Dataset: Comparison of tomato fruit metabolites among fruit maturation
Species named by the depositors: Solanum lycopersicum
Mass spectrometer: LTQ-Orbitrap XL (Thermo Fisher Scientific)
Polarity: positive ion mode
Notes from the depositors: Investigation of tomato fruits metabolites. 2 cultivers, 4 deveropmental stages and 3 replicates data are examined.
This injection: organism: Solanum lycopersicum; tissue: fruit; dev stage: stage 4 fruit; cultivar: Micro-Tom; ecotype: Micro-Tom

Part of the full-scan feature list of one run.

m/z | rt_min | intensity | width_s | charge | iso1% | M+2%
1140.655 | 85.48 | 6.2e4 | 1236 | - | - | -
103.956 | 85.68 | 4.3e4 | 394 | - | - | -
235.186 | 85.71 | 3.8e4 | 10 | - | - | -
850.251 | 85.91 | 4.5e4 | 14 | 1 | 66 | 45
235.176 | 85.97 | 4.2e4 | 21 | - | - | -
144.982 | 86.26 | 2.0e5 | 25 | - | - | -
309.004 | 86.33 | 9.0e4 | 3838 | - | - | -
235.176 | 86.49 | 4.0e4 | 17 | - | - | -
144.982 | 86.52 | 2.0e5 | 21 | - | - | -
144.982 | 87.03 | 1.8e5 | 8 | - | - | -
235.184 | 87.03 | 4.5e4 | 81 | - | - | -
144.982 | 87.19 | 1.6e5 | 13 | - | - | -
311.001 | 87.29 | 8.4e4 | 3926 | - | - | -
592.551 | 87.67 | 4.5e4 | 31 | 1 | 39 | -
235.175 | 88.02 | 3.9e4 | 37 | - | - | -
694.619 | 88.06 | 4.5e4 | 41 | 1 | 45 | 14
924.270 | 88.48 | 4.7e4 | 12 | 1 | 84 | 48
650.593 | 88.60 | 6.2e4 | 37 | 1 | 39 | -
235.177 | 88.76 | 5.7e4 | 8 | - | - | -
235.185 | 89.05 | 4.1e4 | 48 | - | - | -
606.567 | 89.21 | 6.2e4 | 40 | 1 | 40 | -
610.184 | 89.37 | 8.7e4 | 17 | 1 | 34 | 26
680.480 | 89.98 | 8.0e4 | 17 | 1 | 46 | 10
663.454 | 89.98 | 6.4e4 | 19 | 1 | 48 | 16
562.540 | 90.04 | 4.2e4 | 40 | - | - | -
235.184 | 90.40 | 3.8e4 | 54 | - | - | -
235.185 | 91.01 | 4.1e4 | 25 | - | - | -
144.982 | 91.10 | 1.7e5 | 37 | - | - | -
684.203 | 92.56 | 4.2e4 | 19 | 1 | 43 | 26
144.982 | 92.63 | 1.6e5 | 33 | - | - | -
144.982 | 93.44 | 1.8e5 | 18 | - | - | -
235.177 | 93.60 | 7.9e4 | 10 | - | - | -
235.185 | 93.73 | 3.9e4 | 46 | - | - | -
144.982 | 94.27 | 1.6e5 | 56 | - | - | -
1120.729 | 95.88 | 3.9e4 | 771 | - | - | -
235.177 | 95.94 | 6.0e4 | 19 | - | - | -
1123.678 | 97.68 | 2.9e5 | 734 | 1 | 66 | 24
1139.652 | 97.68 | 8.7e4 | 1263 | - | - | -
144.982 | 97.81 | 1.9e5 | 119 | - | - | -
139.988 | 97.81 | 6.1e4 | 263 | - | - | -
111.020 | 97.85 | 2.3e5 | 7 | - | - | -
112.018 | 97.85 | 1.0e5 | 7 | - | - | -
494.812 | 97.87 | 1.3e5 | 6 | - | - | -
302.897 | 97.87 | 8.1e4 | 8 | - | - | -
137.964 | 97.87 | 6.3e4 | 15 | - | - | -
343.924 | 97.87 | 4.9e4 | 8 | - | - | -
315.929 | 97.87 | 4.4e4 | 6 | - | - | -
274.903 | 97.87 | 4.3e4 | 6 | - | - | -
113.964 | 97.90 | 3.0e5 | 4 | - | - | -
165.991 | 97.90 | 2.6e5 | 6 | 1 | 5 | 41
291.890 | 97.90 | 2.4e5 | 6 | - | - | -
207.018 | 97.90 | 2.4e5 | 6 | - | - | -
100.510 | 97.90 | 2.3e5 | 7 | - | - | -
111.522 | 97.90 | 2.2e5 | 7 | - | - | -
113.017 | 97.90 | 2.0e5 | 6 | - | - | -
115.964 | 97.90 | 1.9e5 | 7 | - | - | -
156.991 | 97.90 | 1.7e5 | 9 | - | - | -
181.988 | 97.90 | 1.6e5 | 4 | - | - | -
125.972 | 97.90 | 1.6e5 | 6 | - | - | -
145.954 | 97.90 | 1.5e5 | 6 | - | - | -
124.964 | 97.90 | 1.4e5 | 7 | - | - | -
143.981 | 97.90 | 1.4e5 | 7 | - | - | -
140.962 | 97.90 | 1.3e5 | 5 | - | - | -
188.979 | 97.90 | 1.2e5 | 6 | - | - | -
178.991 | 97.90 | 1.2e5 | 15 | - | - | -
182.962 | 97.90 | 1.2e5 | 26 | - | - | -
291.885 | 97.90 | 1.0e5 | 5 | - | - | -
286.892 | 97.90 | 1.0e5 | 4 | - | - | -
354.932 | 97.90 | 9.7e4 | 7 | 1 | 26 | -
579.311 | 97.90 | 9.7e4 | 7 | 2 | 82 | -
112.520 | 97.90 | 9.1e4 | 5 | - | - | -
330.916 | 97.90 | 8.4e4 | 4 | - | - | -
209.013 | 97.90 | 8.4e4 | 6 | - | - | -
100.957 | 97.90 | 8.2e4 | 6 | - | - | -
158.986 | 97.90 | 7.8e4 | 7 | - | - | -
559.253 | 97.90 | 7.7e4 | 13 | 3 | 68 | -
138.980 | 97.90 | 7.3e4 | 6 | - | - | -
117.960 | 97.90 | 7.1e4 | 9 | - | - | -
313.905 | 97.90 | 6.3e4 | 10 | 1 | 33 | -
127.968 | 97.90 | 5.8e4 | 6 | - | - | -
126.960 | 97.90 | 5.7e4 | 7 | - | - | -
142.984 | 97.90 | 5.6e4 | 6 | - | - | -
570.325 | 97.90 | 5.1e4 | 9 | 2 | 37 | -
112.518 | 97.90 | 5.1e4 | 7 | - | - | -
174.957 | 97.90 | 5.0e4 | 13 | - | - | -
111.519 | 97.90 | 4.7e4 | 6 | - | - | -
114.017 | 97.90 | 4.0e4 | 6 | - | - | -
145.980 | 97.90 | 3.9e4 | 4 | - | - | -
198.917 | 97.90 | 3.8e4 | 9 | - | - | -
138.995 | 97.92 | 3.5e5 | 12 | 1 | 5 | 33
287.889 | 97.92 | 3.2e5 | 12 | 1 | 25 | 104
223.988 | 97.92 | 2.3e5 | 20 | 1 | 7 | -
271.916 | 97.92 | 1.7e5 | 5 | - | - | -
251.939 | 97.92 | 1.5e5 | 8 | - | - | -
102.034 | 97.92 | 1.3e5 | 7 | - | - | -
253.935 | 97.92 | 8.6e4 | 7 | - | - | -
201.976 | 97.92 | 7.0e4 | 12 | - | - | -
233.967 | 97.92 | 6.7e4 | 10 | - | - | -
205.017 | 97.92 | 6.0e4 | 8 | - | - | -
328.915 | 97.92 | 4.7e4 | 12 | - | - | -
249.944 | 97.92 | 4.1e4 | 14 | - | - | -
235.962 | 97.92 | 4.0e4 | 7 | - | - | -
285.893 | 97.92 | 3.8e4 | 24 | - | - | -
122.964 | 97.94 | 2.5e5 | 58 | - | - | -
195.993 | 97.94 | 1.4e5 | 22 | - | - | -
154.967 | 97.94 | 7.6e4 | 58 | - | - | -
300.897 | 97.94 | 6.9e4 | 13 | - | - | -
169.977 | 97.97 | 1.2e5 | 34 | - | - | -
540.612 | 97.97 | 1.1e5 | 39 | - | - | -
110.008 | 97.97 | 5.9e4 | 21 | - | - | -
251.935 | 97.97 | 4.6e4 | 36 | - | - | -
111.984 | 97.97 | 4.1e4 | 39 | - | - | -
165.983 | 97.97 | 4.0e4 | 13 | - | - | -
152.995 | 97.97 | 4.0e4 | 57 | - | - | -
249.939 | 97.99 | 1.9e5 | 66 | - | - | -
128.951 | 97.99 | 1.1e5 | 51 | - | - | -
578.311 | 97.99 | 8.2e4 | 60 | 2 | 78 | -
174.953 | 97.99 | 7.9e4 | 19 | - | - | -
419.191 | 97.99 | 6.8e4 | 49 | - | - | -
140.951 | 97.99 | 4.5e4 | 18 | - | - | -
172.956 | 98.01 | 2.4e5 | 28 | - | - | -
199.975 | 98.01 | 8.2e4 | 9 | - | - | -
545.944 | 98.01 | 5.7e4 | 48 | 3 | 82 | -
534.937 | 98.01 | 4.5e4 | 39 | - | - | -
540.947 | 98.04 | 8.9e4 | 43 | 3 | 50 | -
275.938 | 98.04 | 5.2e4 | 52 | - | - | -
110.522 | 98.04 | 3.9e4 | 14 | - | - | -
147.971 | 98.07 | 7.1e4 | 45 | - | - | -
173.030 | 98.10 | 2.6e5 | 73 | 1 | 7 | -
235.177 | 98.10 | 4.8e4 | 13 | - | - | -
535.271 | 98.12 | 4.0e4 | 34 | 3 | 55 | -
150.014 | 98.15 | 1.8e5 | 96 | - | - | -
192.061 | 98.15 | 1.5e5 | 75 | 1 | 11 | -
111.968 | 98.15 | 3.8e4 | 82 | - | - | -
111.020 | 98.18 | 2.5e5 | 30 | - | - | -
247.943 | 98.18 | 1.5e5 | 78 | - | - | -
199.029 | 98.21 | 1.6e5 | 74 | 1 | 9 | -
558.585 | 98.24 | 8.8e4 | 87 | 3 | 83 | -
122.019 | 98.24 | 5.9e4 | 67 | - | - | -
419.442 | 98.24 | 4.6e4 | 58 | - | - | -
145.035 | 98.30 | 1.5e5 | 65 | - | - | -
605.249 | 98.30 | 5.3e4 | 42 | 1 | 34 | -
563.917 | 98.30 | 3.8e4 | 22 | - | - | -
104.009 | 98.33 | 5.2e4 | 60 | - | - | -
235.184 | 98.44 | 6.1e4 | 28 | - | - | -
258.886 | 98.47 | 4.5e4 | 95 | - | - | -
304.891 | 98.59 | 9.5e4 | 102 | - | - | -
155.003 | 98.73 | 1.9e5 | 52 | - | - | -
155.003 | 99.26 | 2.0e5 | 32 | - | - | -
